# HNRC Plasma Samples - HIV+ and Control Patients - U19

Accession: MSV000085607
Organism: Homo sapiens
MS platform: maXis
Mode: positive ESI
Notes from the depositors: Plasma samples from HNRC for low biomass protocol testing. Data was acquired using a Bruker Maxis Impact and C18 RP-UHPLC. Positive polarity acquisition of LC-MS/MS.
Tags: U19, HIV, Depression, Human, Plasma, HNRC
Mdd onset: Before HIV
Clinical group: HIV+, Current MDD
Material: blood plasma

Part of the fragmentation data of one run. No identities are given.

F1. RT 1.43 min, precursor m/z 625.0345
strong (>30%): 622.0287
medium (5-30%): 540.0070 623.0315
weak (<5%): 475.9938 477.9900 558.0181

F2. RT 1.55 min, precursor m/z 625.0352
strong (>30%): 622.0284
medium (5-30%): 540.0058 623.0320
weak (<5%): 477.9890 558.0181

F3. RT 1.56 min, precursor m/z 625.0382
strong (>30%): 622.0286
medium (5-30%): 540.0064 623.0309
weak (<5%): 393.9716 477.9886 558.0173

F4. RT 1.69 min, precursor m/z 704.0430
strong (>30%): 644.0083
medium (5-30%): 602.0284 622.0282 645.0117
weak (<5%): 540.0201 582.0117 646.0076 685.9741

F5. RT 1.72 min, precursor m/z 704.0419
strong (>30%): 644.0110
medium (5-30%): 602.0190 645.0107

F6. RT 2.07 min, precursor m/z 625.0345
strong (>30%): 622.0288
medium (5-30%): 540.0064 623.0316
weak (<5%): 477.9893 558.0182

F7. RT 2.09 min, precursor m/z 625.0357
strong (>30%): 622.0289
medium (5-30%): 540.0062 623.0315
weak (<5%): 477.9901 558.0176

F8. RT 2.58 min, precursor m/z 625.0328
strong (>30%): 622.0289
medium (5-30%): 540.0065 623.0322
weak (<5%): 477.9900 558.0181

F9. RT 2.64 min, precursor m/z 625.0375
strong (>30%): 622.0289
medium (5-30%): 540.0062 623.0318
weak (<5%): 477.9893 558.0175

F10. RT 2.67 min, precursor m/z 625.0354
strong (>30%): 622.0289
medium (5-30%): 540.0064 623.0317
weak (<5%): 477.9893 558.0168

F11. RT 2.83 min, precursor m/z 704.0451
strong (>30%): 644.0106
medium (5-30%): 622.0261 645.0109 646.0107
weak (<5%): 602.0154 603.0322

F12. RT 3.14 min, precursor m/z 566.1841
strong (>30%): 176.0816 388.1526
medium (5-30%): 148.0865 177.0833 389.1546 390.1503 391.1533 392.1530 564.1904 566.1886

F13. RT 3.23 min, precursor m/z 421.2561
strong (>30%): 110.0714 178.1345 223.1557 251.1507 290.1619 308.1716
medium (5-30%): 138.0672 179.1365 206.1278 224.1575 233.1403 252.1599 291.1637 309.1758 393.2628
weak (<5%): 93.0465 153.1086 207.1331 234.1240 245.1436 263.1631 394.2554

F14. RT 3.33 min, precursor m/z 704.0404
strong (>30%): 644.0136
medium (5-30%): 602.0203 622.0203 645.0103 646.0165

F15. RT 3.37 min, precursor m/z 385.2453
strong (>30%): 155.0803
medium (5-30%): 70.0648 127.0857 129.1040 132.0981 198.9434 226.1532 254.1513

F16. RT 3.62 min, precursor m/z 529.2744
strong (>30%): 86.0963 157.1332 175.1187 185.1279
medium (5-30%): 104.0539 115.0859 158.0917 158.1376 171.0750 189.0882 198.1178 217.0823 226.1194 239.1098 289.1307 306.1640 357.1582 417.1898 434.2116 497.2168 514.2467 523.2558

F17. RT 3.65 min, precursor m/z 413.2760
strong (>30%): 229.1553
medium (5-30%): 70.0667 86.0972 157.1337 230.1568
weak (<5%): 169.0990 183.1455 210.9831 300.1869

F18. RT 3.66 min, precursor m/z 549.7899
strong (>30%): 110.0716
medium (5-30%): 111.0747 116.0699 159.0899 169.0748 170.0618 175.1202 195.0872 201.1229 216.1050 228.1018 251.1254 271.1771 279.1284 296.1490 297.1549 306.1166 316.1318 324.1445 435.1797 471.2952 549.7875

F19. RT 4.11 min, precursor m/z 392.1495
strong (>30%): 178.0607 392.1479
medium (5-30%): 150.0293 179.0626 196.0713
weak (<5%): 374.1392

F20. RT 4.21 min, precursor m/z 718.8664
strong (>30%): 143.1174 171.1119 291.1673
medium (5-30%): 84.0449 86.0980 102.0556 147.1116 231.0939 234.1458 241.0811 242.1486 243.1321 259.0930 300.1560 354.1675 370.1254 404.2474 491.2821 558.2453 633.8182 638.3522 639.3572

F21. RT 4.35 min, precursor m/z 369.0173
strong (>30%): 148.0506 176.0819
medium (5-30%): 148.0871
weak (<5%): 133.0760

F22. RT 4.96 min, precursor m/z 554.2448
strong (>30%): 554.2458
medium (5-30%): 536.2320
weak (<5%): 500.2218

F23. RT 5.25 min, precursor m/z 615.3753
strong (>30%): 385.3091 386.3158
medium (5-30%): 123.1149 129.0894 175.1504 215.1747 227.1829 253.1951 255.2110 260.2077 323.2747 349.2881 367.2987 368.2946 387.3094 403.3243

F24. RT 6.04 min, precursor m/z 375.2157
strong (>30%): 209.1296 292.2030 293.1866 302.1866
medium (5-30%): 131.0007 208.1473 210.1277 218.1293 274.1894 275.1760 303.1858 305.2990 317.1601 332.3101 339.1611 358.2456

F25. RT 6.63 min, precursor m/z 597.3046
strong (>30%): 337.2744
medium (5-30%): 81.0698 98.9836 107.0870 123.1157 147.1179 155.0110 161.1352 261.0374 263.2343 338.2773 339.2821
weak (<5%): 93.0709 95.0862 109.0244 149.1341 163.1540 173.0181 264.2438 335.0722

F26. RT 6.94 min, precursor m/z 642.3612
strong (>30%): 188.0912 339.2894
medium (5-30%): 122.0589 134.0577 140.0716 152.0701 170.0847 206.1026 220.0334 268.0601 276.0623 340.2933 540.3090 541.3129 558.3138 559.3170
weak (<5%): 189.0977 570.3154

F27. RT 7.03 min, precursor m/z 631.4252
strong (>30%): 317.1795 335.1904 353.2004
medium (5-30%): 336.1945 354.2038
weak (<5%): 318.1830 371.2135

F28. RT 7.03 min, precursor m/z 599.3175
strong (>30%): 339.2882 340.2943
medium (5-30%): 95.0835 97.1026 98.9832 135.1171 137.1338 155.0115 335.1901
weak (<5%): 188.0983 276.0625 341.2913

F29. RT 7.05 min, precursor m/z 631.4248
strong (>30%): 317.1794 335.1893 353.2006
medium (5-30%): 318.1837 336.1941 354.2056
weak (<5%): 595.4038

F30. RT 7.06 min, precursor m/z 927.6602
strong (>30%): 335.1877 353.1974 595.4010
medium (5-30%): 317.1790 318.1841 336.1868 341.2074 354.2051 371.2070 372.2110 596.4151 597.4150 613.4131 631.4152
weak (<5%): 632.4211

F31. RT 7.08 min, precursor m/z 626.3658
strong (>30%): 623.0319
medium (5-30%): 541.0081 542.3254 624.0339
weak (<5%): 188.0918 220.0357 478.9943 622.0233

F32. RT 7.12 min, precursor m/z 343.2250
strong (>30%): 81.0686 91.0542 120.0825 146.1021 157.1072 162.0885 180.1013 192.1015 298.2567 303.2321 326.2457
medium (5-30%): 101.0608 107.0861 150.8974 160.1093 187.0748

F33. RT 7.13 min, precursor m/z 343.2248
strong (>30%): 120.0794 129.0378 131.0956 133.9700 146.0944 159.0441 162.0952 164.1081 176.1478 192.1022 285.2150 298.2526 326.2505 327.2577 343.2273

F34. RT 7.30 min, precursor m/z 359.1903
strong (>30%): 341.1771 359.1886
medium (5-30%): 110.9770 207.0284 227.0566 237.0249 265.0759 342.1830 343.1909
weak (<5%): 165.0204

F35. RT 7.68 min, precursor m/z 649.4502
strong (>30%): 649.4506
weak (<5%): 649.3432

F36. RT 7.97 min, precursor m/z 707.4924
strong (>30%): 707.4902
weak (<5%): 132.9880 644.0071

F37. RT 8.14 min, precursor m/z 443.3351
strong (>30%): 443.3357
medium (5-30%): 389.3450 390.3546 441.2386
weak (<5%): 95.0872 137.0554 139.1159 176.9934 233.1960 303.1856 371.3389

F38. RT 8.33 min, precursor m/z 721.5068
strong (>30%): 721.5094

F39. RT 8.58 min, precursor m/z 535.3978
strong (>30%): 339.2513
medium (5-30%): 95.0835 219.1373 340.2578 341.2562 535.3970

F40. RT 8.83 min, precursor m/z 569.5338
strong (>30%): 569.5327
medium (5-30%): 317.2494 551.5242 552.5249
weak (<5%): 77.0062 95.0174 99.0614 117.0369 117.0741 123.0426 135.0488 184.8884 237.1064 313.2983 318.2194 318.2605 331.3036 332.3054 513.2911 514.2936 535.3360 553.4889

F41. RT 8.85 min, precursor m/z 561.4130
strong (>30%): 561.4131
medium (5-30%): 559.1296 559.3985
weak (<5%): 139.1129 197.0812 262.1408 279.1609 281.1694 301.2112 337.2313 338.2433 339.2425 543.4062

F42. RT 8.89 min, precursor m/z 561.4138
strong (>30%): 559.1298 561.4146
medium (5-30%): 339.2495 559.4025

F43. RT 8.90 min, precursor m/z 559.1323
strong (>30%): 559.1320
weak (<5%): 73.0472 223.0633 224.0672 225.0610 281.1726 286.0114 287.0109 299.0597 301.0569 301.2131 303.0672 335.2226 339.2548 355.0690 356.0704 357.0699 358.0721 373.1058

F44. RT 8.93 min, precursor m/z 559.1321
strong (>30%): 559.1324
medium (5-30%): 225.0585 262.1380 281.1699 357.0748 557.3790
weak (<5%): 149.1345 287.0061 335.2211 339.2492 358.0667 423.2524

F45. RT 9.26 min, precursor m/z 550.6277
strong (>30%): 550.6297
weak (<5%): 247.1329

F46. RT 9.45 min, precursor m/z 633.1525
strong (>30%): 633.1498
medium (5-30%): 355.0695 357.0692
weak (<5%): 184.8895 223.0629 224.0645 225.0484 226.0408 282.0467 285.0074 287.0086 299.0583 300.0607 301.0583 329.2415 356.0692 358.0652 360.0282 361.0225 371.0998 373.0991 431.0892

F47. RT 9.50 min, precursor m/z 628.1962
strong (>30%): 223.0628 299.0616 355.0727
medium (5-30%): 73.0460 149.0449 224.0629 225.0436 266.9978 281.0515 285.0096 286.0104 297.0802 300.0671 301.0579 341.0192 356.0684 357.0669 359.0280 360.0266 371.1024 372.1010 373.0950

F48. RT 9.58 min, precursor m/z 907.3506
strong (>30%): 907.3500
weak (<5%): 119.0825 140.0600 515.1944 886.3751 887.3835

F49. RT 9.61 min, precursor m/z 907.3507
strong (>30%): 907.3506
weak (<5%): 119.0868 515.1927 597.4597

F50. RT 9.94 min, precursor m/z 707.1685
strong (>30%): 707.1669
medium (5-30%): 299.0641 355.0724 357.0709
weak (<5%): 224.0632 225.0621 281.0515 284.8143 287.0077 288.0092 297.0811 343.0212 356.0685 359.0556 361.0279 371.1020 372.1045 373.0971 374.0943 429.0891 430.0862 431.0928

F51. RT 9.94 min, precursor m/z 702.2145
strong (>30%): 223.0637 299.0630 355.0704 356.0706 359.0297
medium (5-30%): 73.0467 149.0459 167.0551 225.0423 266.9992 281.0498 285.0111 297.0854 301.0623 341.0168 357.0703 358.0715 371.1006 372.0985 373.0945 429.0907 430.0919

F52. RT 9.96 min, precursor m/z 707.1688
strong (>30%): 707.1697
medium (5-30%): 355.0709 357.0701
weak (<5%): 223.0648 224.0659 225.0594 281.0500 285.0077 287.0073 299.0618 300.0631 301.0607 343.0115 356.0707 358.0689 359.0298 360.0254 361.0290 371.0976 372.1017 373.0980 431.0891

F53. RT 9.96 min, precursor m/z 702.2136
strong (>30%): 223.0640 299.0616 355.0703 356.0717 359.0301
medium (5-30%): 73.0464 167.0548 224.0649 225.0438 267.0005 281.0526 285.0096 286.0101 297.0827 300.0615 341.0186 357.0685 360.0284 361.0254 371.1024 372.1014 429.0887

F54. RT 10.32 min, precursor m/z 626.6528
strong (>30%): 623.0317 624.0345
medium (5-30%): 190.9001 393.9713 477.9897 478.9936 541.0087 542.0082 559.0173 560.0132 622.0255 625.0394
weak (<5%): 186.9636 223.0638 247.9385 299.0640 355.0731 414.9804 456.9857 477.0047 479.9982 540.0029

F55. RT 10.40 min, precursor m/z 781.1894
strong (>30%): 781.1895
medium (5-30%): 223.0620 299.0613 300.0652 355.0694 356.0711 357.0662 359.0295 373.1006
weak (<5%): 284.8118 285.0095 287.0083 301.0615 341.0229 359.0617 360.0306 361.0298 371.0976 372.1030 430.0870 431.0865 432.0887

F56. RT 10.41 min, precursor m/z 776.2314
strong (>30%): 223.0635 299.0627 355.0695 356.0720 359.0282
medium (5-30%): 149.0445 167.0553 225.0445 281.0512 285.0110 297.0827 300.0613 341.0190 357.0713 360.0279 371.1018 372.1006 373.0943 429.0886 430.0901 431.0831 445.1202

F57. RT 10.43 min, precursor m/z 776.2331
strong (>30%): 223.0632 299.0624 355.0708 359.0289 371.1006
medium (5-30%): 167.0545 225.0439 266.9977 281.0508 285.0103 297.0826 300.0640 341.0174 356.0709 357.0673 360.0294 361.0290 372.1015 373.0957 429.0882 430.0889 445.1230

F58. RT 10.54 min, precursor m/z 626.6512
strong (>30%): 623.0307 624.0328
medium (5-30%): 393.9667 478.9939 541.0073 542.0128 560.0305 622.0281 625.0354
weak (<5%): 164.9191 190.9017 223.0608 285.0146 290.9300 332.9543 333.9462 357.0684 394.9751 476.9913 540.0059 559.0162

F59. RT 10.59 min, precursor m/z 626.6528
strong (>30%): 623.0306 624.0354
medium (5-30%): 190.9033 355.0723 476.9885 478.9920 541.0107 542.0147 625.0396
weak (<5%): 164.9203 287.9527 290.9491 353.9467 356.0686 393.9728 415.9834 458.9933 478.0010 479.9892 540.0018

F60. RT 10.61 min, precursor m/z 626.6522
strong (>30%): 623.0308 624.0331
medium (5-30%): 124.0860 223.0628 355.0731 476.9936 477.9917 540.0079 541.0082 542.0092 622.0208 625.0437
weak (<5%): 91.0575 164.9207 190.9006 290.9368 299.0617 413.9901 414.9767 415.9748 478.9913 559.0291
